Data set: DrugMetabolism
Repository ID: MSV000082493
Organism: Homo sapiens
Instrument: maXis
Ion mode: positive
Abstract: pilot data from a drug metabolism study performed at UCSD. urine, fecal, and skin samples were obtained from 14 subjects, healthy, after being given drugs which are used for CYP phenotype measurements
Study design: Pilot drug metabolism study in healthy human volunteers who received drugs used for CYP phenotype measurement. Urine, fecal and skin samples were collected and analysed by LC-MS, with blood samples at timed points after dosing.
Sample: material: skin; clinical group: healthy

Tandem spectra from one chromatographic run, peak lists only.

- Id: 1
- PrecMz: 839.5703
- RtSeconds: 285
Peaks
1. 839.570 100
2. 837.554 3
3. 835.616 2
4. 836.619 1
5. 836.499 1
6. 133.081 1

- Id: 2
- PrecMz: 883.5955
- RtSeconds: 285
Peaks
1. 883.595 100
2. 879.643 2
3. 880.654 1
4. 881.581 1

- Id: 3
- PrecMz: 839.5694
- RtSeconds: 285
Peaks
1. 839.569 100
2. 837.561 1
3. 835.616 1
4. 836.623 1

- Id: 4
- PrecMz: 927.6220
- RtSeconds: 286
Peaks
1. 927.622 100
2. 923.670 3
3. 924.673 1
4. 631.425 1
5. 177.112 1

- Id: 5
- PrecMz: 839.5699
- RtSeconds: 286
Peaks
1. 839.570 100
2. 835.617 1
3. 836.630 1

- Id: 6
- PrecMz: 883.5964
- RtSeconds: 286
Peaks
1. 883.595 100
2. 879.645 1
3. 880.647 1

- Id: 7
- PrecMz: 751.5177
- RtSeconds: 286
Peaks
1. 751.517 100
2. 749.498 2

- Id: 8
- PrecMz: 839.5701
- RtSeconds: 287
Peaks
1. 839.570 100
2. 835.617 1
3. 836.623 1
4. 133.083 1

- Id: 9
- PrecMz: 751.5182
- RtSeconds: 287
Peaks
1. 751.517 100

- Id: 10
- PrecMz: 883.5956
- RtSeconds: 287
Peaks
1. 883.597 100
2. 879.639 2
3. 880.640 1

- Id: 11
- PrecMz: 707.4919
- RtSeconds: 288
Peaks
1. 707.491 100
2. 705.474 1

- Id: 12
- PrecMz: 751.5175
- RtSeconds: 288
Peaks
1. 751.517 100

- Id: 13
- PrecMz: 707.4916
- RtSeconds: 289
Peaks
1. 707.491 100

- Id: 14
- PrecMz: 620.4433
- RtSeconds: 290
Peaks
1. 619.440 100
2. 620.443 33

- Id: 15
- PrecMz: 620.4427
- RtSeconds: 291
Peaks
1. 620.443 100
2. 540.004 2

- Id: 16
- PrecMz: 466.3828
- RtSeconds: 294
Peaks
1. 133.082 100
2. 283.175 84
3. 89.055 68
4. 177.110 45
5. 466.383 41
6. 85.096 26
7. 113.130 18
8. 99.112 15
9. 284.178 14
10. 127.145 13

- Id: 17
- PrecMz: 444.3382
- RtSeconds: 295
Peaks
1. 444.338 100
2. 389.171 5
3. 315.098 2

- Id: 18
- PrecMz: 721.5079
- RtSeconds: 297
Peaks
1. 721.507 100
2. 423.248 1
3. 719.474 1
4. 719.432 1

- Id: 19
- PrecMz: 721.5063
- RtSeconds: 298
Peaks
1. 721.507 100
2. 719.440 1
3. 133.082 1

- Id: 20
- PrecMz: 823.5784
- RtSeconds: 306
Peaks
1. 823.577 100
2. 821.554 7
3. 819.542 7
4. 821.508 4
5. 820.540 4
6. 820.514 3
7. 820.277 3
8. 819.678 3
9. 820.072 2
10. 177.110 2

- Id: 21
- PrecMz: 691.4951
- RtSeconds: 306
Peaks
1. 691.494 100
2. 688.467 5
3. 689.477 5
4. 451.267 4
5. 689.424 3
6. 507.362 2
7. 415.235 1
8. 688.545 1
9. 452.269 1
10. 687.471 1

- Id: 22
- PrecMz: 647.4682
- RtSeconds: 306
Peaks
1. 647.468 100
2. 337.106 17
3. 645.443 8
4. 644.447 7
5. 644.957 2
6. 283.256 2
7. 217.099 2
8. 338.102 2
9. 439.321 2
10. 643.448 1

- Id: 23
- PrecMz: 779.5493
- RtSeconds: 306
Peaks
1. 779.548 100
2. 775.523 8
3. 355.282 5
4. 777.463 4
5. 777.522 4
6. 775.872 4
7. 776.511 4
8. 776.071 4
9. 776.482 3
10. 451.259 2

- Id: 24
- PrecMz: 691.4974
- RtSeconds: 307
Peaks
1. 691.496 100
2. 689.475 4
3. 688.479 3
4. 452.272 2
5. 355.279 2
6. 451.268 2
7. 687.461 1
8. 337.109 1
9. 356.285 1
10. 689.924 1

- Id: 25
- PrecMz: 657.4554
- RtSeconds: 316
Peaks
1. 657.456 100
2. 655.438 8
3. 654.431 3
4. 449.310 3
5. 177.111 3
6. 133.082 2
7. 654.357 2
8. 653.929 2
9. 543.324 2
10. 613.402 2

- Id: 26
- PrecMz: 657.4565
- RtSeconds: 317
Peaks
1. 657.456 100
2. 655.442 9
3. 177.112 5
4. 654.441 5
5. 655.385 3
6. 133.085 3
7. 312.294 3
8. 449.296 3
9. 140.093 2
10. 310.136 2

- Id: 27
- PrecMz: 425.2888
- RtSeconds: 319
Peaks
1. 425.288 100
2. 137.127 4
3. 407.354 4
4. 121.097 4
5. 404.359 3
6. 406.344 3
7. 221.225 3
8. 326.267 3
9. 177.109 3
10. 252.792 3

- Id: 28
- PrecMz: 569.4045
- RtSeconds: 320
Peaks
1. 569.401 100
2. 567.381 8
3. 393.347 3
4. 566.377 3
5. 185.115 3
6. 567.322 3
7. 243.156 2
8. 117.086 2
9. 371.254 2
10. 115.068 2

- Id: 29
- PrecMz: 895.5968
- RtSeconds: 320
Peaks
1. 895.592 100
2. 893.611 11
3. 891.610 5
4. 892.612 4
5. 892.552 3
6. 891.527 2
7. 283.258 2
8. 763.468 2
9. 85.094 2
10. 441.333 2

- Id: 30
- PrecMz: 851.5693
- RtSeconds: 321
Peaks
1. 851.572 100
2. 849.558 10
3. 847.576 8
4. 848.574 8
5. 284.264 2
6. 589.491 2
7. 439.262 2
8. 830.596 2
9. 848.869 2
10. 283.263 2

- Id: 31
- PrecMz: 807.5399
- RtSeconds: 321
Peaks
1. 807.544 100
2. 805.571 9
3. 803.542 8
4. 805.521 7
5. 365.142 5
6. 337.100 4
7. 804.528 4
8. 804.506 3
9. 481.329 2
10. 279.226 2

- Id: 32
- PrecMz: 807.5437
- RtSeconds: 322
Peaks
1. 807.544 100
2. 805.558 19
3. 804.558 11
4. 803.536 9
5. 347.255 5
6. 365.139 3
7. 481.350 3
8. 493.350 3
9. 347.204 2
10. 489.357 2

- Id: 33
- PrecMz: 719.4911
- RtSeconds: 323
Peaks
1. 719.491 100
2. 717.505 8
3. 716.488 4
4. 716.457 4
5. 715.501 3
6. 463.256 2
7. 133.080 1
8. 177.110 1
9. 311.291 1
10. 161.092 1

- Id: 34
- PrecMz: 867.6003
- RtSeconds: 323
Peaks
1. 867.602 100
2. 551.321 40
3. 863.612 17
4. 865.587 12
5. 552.311 12
6. 864.563 12
7. 864.614 9
8. 863.566 9
9. 864.665 5
10. 524.371 4

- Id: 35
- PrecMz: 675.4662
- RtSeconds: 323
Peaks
1. 675.465 100
2. 673.477 11
3. 365.137 8
4. 337.104 5
5. 672.474 4
6. 311.301 1
7. 671.463 1
8. 338.102 1
9. 366.137 1
10. 267.157 1

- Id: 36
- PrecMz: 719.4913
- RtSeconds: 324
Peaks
1. 719.490 100
2. 717.484 15
3. 716.476 8
4. 716.419 6
5. 716.957 5
6. 715.495 4
7. 715.543 2
8. 365.135 2
9. 228.818 2
10. 403.773 2

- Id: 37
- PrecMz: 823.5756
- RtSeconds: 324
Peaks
1. 823.574 100
2. 819.583 10
3. 820.592 7
4. 821.521 6
5. 821.554 5
6. 819.509 4
7. 365.139 4
8. 819.979 3
9. 820.467 2
10. 509.315 2

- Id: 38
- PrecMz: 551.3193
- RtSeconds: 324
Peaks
1. 551.319 100
2. 549.377 44
3. 549.313 23
4. 548.368 11
5. 203.088 10
6. 371.105 10
7. 209.114 9
8. 221.107 7
9. 535.411 7
10. 175.130 6

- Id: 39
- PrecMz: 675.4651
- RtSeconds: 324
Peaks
1. 675.465 100
2. 365.137 13
3. 673.477 12
4. 337.102 8
5. 672.477 8
6. 672.430 6
7. 671.476 4
8. 672.937 2
9. 311.293 2
10. 666.856 1

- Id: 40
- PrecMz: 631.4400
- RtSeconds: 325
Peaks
1. 631.439 100
2. 629.448 7
3. 628.454 4
4. 627.436 1
5. 375.202 1
6. 335.221 1
7. 627.474 1
8. 628.364 1
9. 336.189 1
10. 419.926 1

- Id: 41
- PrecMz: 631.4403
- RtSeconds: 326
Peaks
1. 631.443 100
2. 629.458 21
3. 628.413 17
4. 628.440 16
5. 149.057 4
6. 335.218 4
7. 627.438 4
8. 311.290 4
9. 319.223 4
10. 89.053 3

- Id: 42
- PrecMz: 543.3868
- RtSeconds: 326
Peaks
1. 543.388 100
2. 541.401 5
3. 540.367 5
4. 541.360 3
5. 247.169 1
6. 541.451 1

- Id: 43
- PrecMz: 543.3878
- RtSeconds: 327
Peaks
1. 543.388 100
2. 541.403 18
3. 540.395 6
4. 540.338 3
5. 527.425 2
6. 221.124 2
7. 312.215 2
8. 461.311 2
9. 293.210 2
10. 191.994 2

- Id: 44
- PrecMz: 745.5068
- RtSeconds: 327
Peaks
1. 745.505 100
2. 743.488 6
3. 742.517 5
4. 429.371 4
5. 411.359 4
6. 741.508 3
7. 743.439 3
8. 429.280 2
9. 309.285 2
10. 239.174 2

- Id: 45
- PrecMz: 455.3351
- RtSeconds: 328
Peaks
1. 455.337 100
2. 437.344 9
3. 453.339 6
4. 452.321 2
5. 177.158 2
6. 453.294 2
7. 438.340 2
8. 423.327 1
9. 217.198 1
10. 453.222 1

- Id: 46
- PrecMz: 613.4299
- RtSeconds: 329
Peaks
1. 613.429 100
2. 611.408 4
3. 611.913 3
4. 133.084 1
5. 610.405 1
6. 610.464 1
7. 597.482 1
8. 213.171 1
9. 355.071 1
10. 279.219 1

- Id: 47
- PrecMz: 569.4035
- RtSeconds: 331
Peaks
1. 569.402 100
2. 567.377 7
3. 567.311 2
4. 566.390 2
5. 566.422 2
6. 383.306 2
7. 566.632 1
8. 167.139 1
9. 81.063 1
10. 189.113 1

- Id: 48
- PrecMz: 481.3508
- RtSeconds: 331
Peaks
1. 481.351 100
2. 479.349 4
3. 189.109 1
4. 464.381 1
5. 443.360 1
6. 478.367 1
7. 123.116 1
8. 432.357 1
9. 89.055 1
10. 221.227 1

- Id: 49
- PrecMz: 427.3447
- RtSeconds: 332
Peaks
1. 427.341 100
2. 425.341 11
3. 121.097 6
4. 147.113 6
5. 409.369 6
6. 383.327 6
7. 119.080 6
8. 191.103 5
9. 217.194 5
10. 123.113 4

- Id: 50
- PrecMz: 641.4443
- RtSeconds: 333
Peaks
1. 641.444 100
2. 639.467 9
3. 638.394 5
4. 325.199 4
5. 639.416 3
6. 638.455 3
7. 483.378 3
8. 623.445 3
9. 337.106 3
10. 638.606 2

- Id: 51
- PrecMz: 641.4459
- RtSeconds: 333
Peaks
1. 641.444 100
2. 639.442 7
3. 638.432 6
4. 337.107 5
5. 638.388 5
6. 638.615 3
7. 639.508 3
8. 215.144 3
9. 202.129 3
10. 99.112 2

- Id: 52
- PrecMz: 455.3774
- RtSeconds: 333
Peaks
1. 455.373 100
2. 453.345 88
3. 453.293 53
4. 435.329 40
5. 188.130 20
6. 437.345 19
7. 285.219 16
8. 189.131 15
9. 205.194 14
10. 439.343 14

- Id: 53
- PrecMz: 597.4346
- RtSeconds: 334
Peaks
1. 597.434 100
2. 595.414 13
3. 439.357 7
4. 595.354 6
5. 425.339 4
6. 437.346 4
7. 595.483 3
8. 109.097 3
9. 187.142 3
10. 594.402 3

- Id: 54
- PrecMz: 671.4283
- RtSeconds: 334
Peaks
1. 671.434 100
2. 668.463 22
3. 669.510 20
4. 667.785 19
5. 668.512 19
6. 669.473 17
7. 669.416 15
8. 311.294 14
9. 366.139 11
10. 339.251 8

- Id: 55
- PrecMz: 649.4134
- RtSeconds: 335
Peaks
1. 337.105 100
2. 649.416 43
3. 338.111 17
4. 647.451 10
5. 646.463 6
6. 175.130 5
7. 311.288 5
8. 87.040 4
9. 645.488 4
10. 108.084 3

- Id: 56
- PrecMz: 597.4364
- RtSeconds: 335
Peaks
1. 597.434 100
2. 595.346 97
3. 595.424 11
4. 539.292 5
5. 594.396 5
6. 133.084 4
7. 390.361 2
8. 585.371 2
9. 333.086 2
10. 459.367 2

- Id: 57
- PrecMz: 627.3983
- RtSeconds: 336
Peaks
1. 627.400 100
2. 624.027 86
3. 185.114 56
4. 625.446 47
5. 625.038 28
6. 624.446 27
7. 214.136 22
8. 624.414 18
9. 311.290 18
10. 623.032 15

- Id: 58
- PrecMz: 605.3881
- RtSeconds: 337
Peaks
1. 605.392 100
2. 602.595 18
3. 603.423 17
4. 602.442 14
5. 365.137 13
6. 133.083 9
7. 411.370 8
8. 603.879 8
9. 311.297 7
10. 87.039 7

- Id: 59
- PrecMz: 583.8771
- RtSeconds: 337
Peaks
1. 583.876 100
2. 581.413 27
3. 581.377 21
4. 311.294 18
5. 469.306 10
6. 558.012 10
7. 437.362 9
8. 381.159 9
9. 580.398 9
10. 101.056 9

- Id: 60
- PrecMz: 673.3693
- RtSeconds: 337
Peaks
1. 673.364 100
2. 670.957 72
3. 670.454 65
4. 671.456 48
5. 337.109 14
6. 617.304 10
7. 670.284 9
8. 217.105 8
9. 365.144 8
10. 407.202 7

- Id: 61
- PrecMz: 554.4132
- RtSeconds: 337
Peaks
1. 551.634 100
2. 554.410 88
3. 551.383 22
4. 552.628 21
5. 550.637 16
6. 133.081 11
7. 552.398 9
8. 275.150 6
9. 327.215 5
10. 149.132 5

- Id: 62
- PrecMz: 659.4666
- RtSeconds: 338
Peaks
1. 657.486 100
2. 186.122 50
3. 659.471 46
4. 656.460 25
5. 117.089 20
6. 175.131 18
7. 657.403 16
8. 656.426 16
9. 215.146 15
10. 509.276 13

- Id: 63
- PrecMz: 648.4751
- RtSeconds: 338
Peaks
1. 337.106 100
2. 175.131 26
3. 117.087 24
4. 338.109 18
5. 645.478 13
6. 645.423 12
7. 137.104 8
8. 157.119 7
9. 204.154 7
10. 646.487 6

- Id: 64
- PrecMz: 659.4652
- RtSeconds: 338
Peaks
1. 657.494 100
2. 186.123 76
3. 659.468 72
4. 117.087 54
5. 215.146 51
6. 244.167 40
7. 639.445 34
8. 175.129 31
9. 273.183 30
10. 233.173 27

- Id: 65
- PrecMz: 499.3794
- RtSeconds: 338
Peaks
1. 499.377 100
2. 497.357 19
3. 497.381 15
4. 496.349 8
5. 497.298 4
6. 381.275 2
7. 81.071 2
8. 465.403 2
9. 480.365 2
10. 217.098 2

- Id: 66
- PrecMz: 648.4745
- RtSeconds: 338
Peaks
1. 337.105 100
2. 175.132 25
3. 108.082 15
4. 233.174 14
5. 117.087 14
6. 137.104 12
7. 645.470 11
8. 338.108 9
9. 99.076 9
10. 204.153 8

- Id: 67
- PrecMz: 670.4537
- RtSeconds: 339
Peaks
1. 670.456 100
2. 667.511 12
3. 667.801 5
4. 668.515 5
5. 365.134 4
6. 667.378 4
7. 668.417 4
8. 668.464 3
9. 667.937 3
10. 365.166 3

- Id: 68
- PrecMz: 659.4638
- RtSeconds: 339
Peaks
1. 657.487 100
2. 659.465 53
3. 215.145 52
4. 639.451 40
5. 186.122 38
6. 273.186 32
7. 401.214 30
8. 447.294 29
9. 483.364 27
10. 175.130 25

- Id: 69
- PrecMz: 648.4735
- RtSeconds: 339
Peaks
1. 337.106 100
2. 175.132 34
3. 108.081 29
4. 117.086 23
5. 233.174 16
6. 166.125 14
7. 137.104 14
8. 204.154 12
9. 338.110 12
10. 645.448 11

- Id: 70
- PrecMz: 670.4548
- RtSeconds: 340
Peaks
1. 670.457 100
2. 667.505 14
3. 668.462 7
4. 667.790 7
5. 512.440 4
6. 668.570 3
7. 325.199 3
8. 401.219 3
9. 353.263 2
10. 332.227 2

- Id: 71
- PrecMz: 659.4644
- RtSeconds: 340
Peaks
1. 657.491 100
2. 186.122 96
3. 659.473 58
4. 215.144 44
5. 117.088 37
6. 157.100 34
7. 244.166 33
8. 273.186 31
9. 175.131 25
10. 447.297 23

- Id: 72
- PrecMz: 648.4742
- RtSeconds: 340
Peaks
1. 337.105 100
2. 117.088 32
3. 233.173 26
4. 137.103 23
5. 175.131 22
6. 108.083 20
7. 204.152 13
8. 99.076 13
9. 166.129 13
10. 338.109 11

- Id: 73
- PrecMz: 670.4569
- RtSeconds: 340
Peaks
1. 670.456 100
2. 667.497 11
3. 668.454 6
4. 668.505 6
5. 667.784 5
6. 666.750 3
7. 365.133 3
8. 668.400 2
9. 143.101 2
10. 273.187 2

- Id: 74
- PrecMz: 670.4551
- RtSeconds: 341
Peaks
1. 670.456 100
2. 667.514 32
3. 667.457 18
4. 667.788 12
5. 668.509 10
6. 668.125 9
7. 668.457 6
8. 667.986 5
9. 365.133 5
10. 668.580 5

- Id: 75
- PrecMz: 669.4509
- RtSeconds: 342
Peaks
1. 669.451 100
2. 667.511 38
3. 667.456 35
4. 667.786 35
5. 666.463 9
6. 666.489 8
7. 667.088 8
8. 227.125 7
9. 651.443 6
10. 273.188 6

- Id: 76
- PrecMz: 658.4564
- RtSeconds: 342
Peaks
1. 186.122 100
2. 655.436 87
3. 185.115 81
4. 115.071 62
5. 655.940 46
6. 117.088 43
7. 244.160 40
8. 81.026 37
9. 243.158 34
10. 215.149 33

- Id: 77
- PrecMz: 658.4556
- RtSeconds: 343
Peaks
1. 655.435 100
2. 655.932 61
3. 185.114 54
4. 115.072 33
5. 214.137 30
6. 656.434 26
7. 215.146 22
8. 117.088 22
9. 621.432 22
10. 503.322 19

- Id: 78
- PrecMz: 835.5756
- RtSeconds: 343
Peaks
1. 835.584 100
2. 833.600 55
3. 831.583 10
4. 399.300 9
5. 397.331 8
6. 206.180 7
7. 832.517 7
8. 459.316 6
9. 493.351 6
10. 665.454 6

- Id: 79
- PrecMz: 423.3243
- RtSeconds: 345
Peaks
1. 423.328 100
2. 180.986 10
3. 421.339 8
4. 237.049 7
5. 421.230 7
6. 152.989 5
7. 421.192 5
8. 311.126 5
9. 133.083 4
10. 367.187 4

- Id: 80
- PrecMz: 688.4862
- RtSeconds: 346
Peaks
1. 186.122 100
2. 215.142 81
3. 117.088 71
4. 389.254 50
5. 685.473 50
6. 175.131 48
7. 273.185 48
8. 157.099 41
9. 233.175 40
10. 244.167 39

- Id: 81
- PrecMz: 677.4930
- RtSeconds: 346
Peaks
1. 365.136 100
2. 337.105 39
3. 175.131 31
4. 233.173 26
5. 366.143 24
6. 675.446 20
7. 137.103 15
8. 108.081 14
9. 117.086 13
10. 204.153 10

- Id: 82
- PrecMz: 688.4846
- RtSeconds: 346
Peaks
1. 215.143 100
2. 117.087 96
3. 244.167 85
4. 175.128 67
5. 686.953 58
6. 273.185 51
7. 186.124 49
8. 685.439 46
9. 685.465 46
10. 686.476 38

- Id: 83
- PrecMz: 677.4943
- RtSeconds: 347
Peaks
1. 365.137 100
2. 117.087 50
3. 175.129 48
4. 337.104 46
5. 108.083 36
6. 137.105 35
7. 115.072 26
8. 233.175 23
9. 204.152 19
10. 166.126 18

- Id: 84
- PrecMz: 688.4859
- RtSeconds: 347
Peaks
1. 186.124 100
2. 686.435 79
3. 117.088 79
4. 273.187 72
5. 215.142 72
6. 447.292 62
7. 175.132 54
8. 244.165 50
9. 389.246 50
10. 679.454 50

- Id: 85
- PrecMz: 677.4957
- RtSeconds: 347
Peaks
1. 365.138 100
2. 337.104 37
3. 175.130 33
4. 233.175 29
5. 117.087 23
6. 204.153 22
7. 137.106 20
8. 166.125 19
9. 108.081 16
10. 157.119 13

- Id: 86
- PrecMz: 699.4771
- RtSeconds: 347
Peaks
1. 699.477 100
2. 697.499 5
3. 697.001 3
4. 696.957 3
5. 697.443 2
6. 233.175 2
7. 338.101 2
8. 695.492 2
9. 695.472 2
10. 186.120 2

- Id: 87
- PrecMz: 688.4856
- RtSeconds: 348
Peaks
1. 186.122 100
2. 215.146 53
3. 273.185 50
4. 686.450 47
5. 117.089 45
6. 244.168 44
7. 115.072 41
8. 175.130 39
9. 686.956 35
10. 157.098 34

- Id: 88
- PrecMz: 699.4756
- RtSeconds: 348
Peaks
1. 699.477 100
2. 697.484 4
3. 331.227 3
4. 696.548 3
5. 117.087 3
6. 679.449 2
7. 697.543 2
8. 696.483 2
9. 621.413 2
10. 697.956 2

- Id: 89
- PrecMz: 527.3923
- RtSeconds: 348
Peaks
1. 527.394 100
2. 525.413 25
3. 511.401 22
4. 245.140 15
5. 227.126 10
6. 524.358 8
7. 525.357 8
8. 341.304 7
9. 189.108 6
10. 512.408 5

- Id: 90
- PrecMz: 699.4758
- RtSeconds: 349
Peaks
1. 699.475 100
2. 697.527 8
3. 696.996 5
4. 697.480 5
5. 696.504 4
6. 133.080 3
7. 175.131 3
8. 273.188 3
9. 186.124 3
10. 697.969 3

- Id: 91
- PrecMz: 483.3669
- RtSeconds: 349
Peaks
1. 483.366 100
2. 481.362 47
3. 466.389 10
4. 480.340 9
5. 93.063 8
6. 465.357 8
7. 465.388 7
8. 99.111 5
9. 243.085 5
10. 337.108 5

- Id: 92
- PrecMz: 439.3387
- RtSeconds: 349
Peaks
1. 437.340 100
2. 423.357 15
3. 95.081 12
4. 205.156 9
5. 173.134 8
6. 133.101 8
7. 189.161 8
8. 191.141 7
9. 345.280 6
10. 217.193 5

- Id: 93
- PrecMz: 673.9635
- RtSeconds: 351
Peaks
1. 671.472 100
2. 365.137 77
3. 337.103 51
4. 117.086 42
5. 670.479 28
6. 115.072 27
7. 166.127 24
8. 200.117 21
9. 87.039 20
10. 233.173 17

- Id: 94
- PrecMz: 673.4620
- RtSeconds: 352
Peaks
1. 671.505 100
2. 200.123 31
3. 365.135 31
4. 229.139 24
5. 171.098 17
6. 337.101 16
7. 261.168 16
8. 670.484 15
9. 117.088 14
10. 653.481 14

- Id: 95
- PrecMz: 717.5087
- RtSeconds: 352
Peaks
1. 715.496 100
2. 715.533 71
3. 117.087 54
4. 215.144 54
5. 717.504 36
6. 186.121 29
7. 244.168 28
8. 175.131 27
9. 563.378 22
10. 714.565 22

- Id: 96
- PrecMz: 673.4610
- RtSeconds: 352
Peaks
1. 671.504 100
2. 673.468 59
3. 365.137 39
4. 200.120 21
5. 670.498 21
6. 87.039 17
7. 175.129 17
8. 206.138 16
9. 157.124 14
10. 203.125 13

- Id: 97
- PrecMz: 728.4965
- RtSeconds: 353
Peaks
1. 337.105 100
2. 728.498 63
3. 338.107 15
4. 724.962 15
5. 725.479 11
6. 725.541 11
7. 175.132 9
8. 724.467 6
9. 725.958 5
10. 726.516 5

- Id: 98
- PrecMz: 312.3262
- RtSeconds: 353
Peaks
1. 312.326 100
2. 149.057 10
3. 310.342 2
4. 106.031 2
5. 155.136 2
6. 163.106 2
7. 199.108 2
8. 161.089 1
9. 209.096 1
10. 218.040 1

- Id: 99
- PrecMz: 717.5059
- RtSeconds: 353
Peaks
1. 186.122 100
2. 244.165 74
3. 117.088 72
4. 273.189 61
5. 715.542 51
6. 233.173 46
7. 99.075 45
8. 175.132 39
9. 215.141 39
10. 447.289 36

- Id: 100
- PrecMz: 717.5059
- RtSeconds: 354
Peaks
1. 186.120 100
2. 215.143 89
3. 244.164 80
4. 715.524 76
5. 175.130 58
6. 273.189 49
7. 117.086 49
8. 717.496 42
9. 447.292 39
10. 563.375 39
